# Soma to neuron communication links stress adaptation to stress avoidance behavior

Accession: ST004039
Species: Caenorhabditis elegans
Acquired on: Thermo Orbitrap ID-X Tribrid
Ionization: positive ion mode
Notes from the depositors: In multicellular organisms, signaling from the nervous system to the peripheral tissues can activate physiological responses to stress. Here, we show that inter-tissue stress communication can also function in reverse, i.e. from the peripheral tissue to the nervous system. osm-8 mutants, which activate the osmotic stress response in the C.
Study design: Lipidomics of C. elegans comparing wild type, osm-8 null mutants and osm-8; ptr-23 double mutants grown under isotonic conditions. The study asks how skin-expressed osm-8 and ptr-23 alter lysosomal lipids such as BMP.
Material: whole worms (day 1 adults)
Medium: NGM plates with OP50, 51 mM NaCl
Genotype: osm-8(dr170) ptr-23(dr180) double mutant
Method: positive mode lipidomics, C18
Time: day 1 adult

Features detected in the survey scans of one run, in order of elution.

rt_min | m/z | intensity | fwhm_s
1.36 | 313.237 | 2.5e5 | 76
1.36 | 413.196 | 1.5e5 | 27
1.38 | 370.295 | 4.4e5 | 14
1.38 | 611.390 | 2.4e5 | 11
1.38 | 364.189 | 2.0e5 | 9
1.38 | 457.222 | 1.5e5 | 11
1.41 | 265.216 | 4.6e5 | 14
1.41 | 546.270 | 3.9e5 | 8
1.41 | 358.295 | 3.2e5 | 18
1.41 | 474.249 | 2.8e5 | 12
1.41 | 372.238 | 2.0e5 | 134
1.41 | 574.300 | 1.9e5 | 8
1.41 | 628.296 | 1.8e5 | 11
1.41 | 341.157 | 1.8e5 | 128
1.41 | 426.321 | 1.8e5 | 18
1.43 | 307.263 | 4.8e5 | 20
1.43 | 429.227 | 3.9e5 | 12
1.43 | 325.274 | 3.6e5 | 47
1.43 | 368.316 | 2.5e5 | 17
1.46 | 351.243 | 3.7e5 | 20
1.46 | 466.292 | 2.6e5 | 9
1.46 | 788.364 | 1.7e5 | 15
1.48 | 388.242 | 1.3e6 | 11
1.48 | 1051.715 | 1.2e6 | 12
1.48 | 625.442 | 8.9e5 | 6
1.48 | 354.285 | 3.7e5 | 11
1.48 | 458.293 | 2.6e5 | 6
1.48 | 714.398 | 1.9e5 | 26
1.48 | 352.197 | 1.7e5 | 138
1.51 | 567.364 | 1.1e6 | 9
1.51 | 516.308 | 8.3e5 | 12
1.51 | 584.306 | 5.2e5 | 9
1.51 | 309.242 | 4.5e5 | 34
1.51 | 561.230 | 3.9e5 | 11
1.51 | 311.258 | 2.9e5 | 35
1.51 | 564.338 | 2.8e5 | 15
1.51 | 294.861 | 2.2e5 | 29
1.51 | 559.300 | 1.8e5 | 15
1.51 | 309.279 | 1.7e5 | 27
1.51 | 597.302 | 1.6e5 | 8
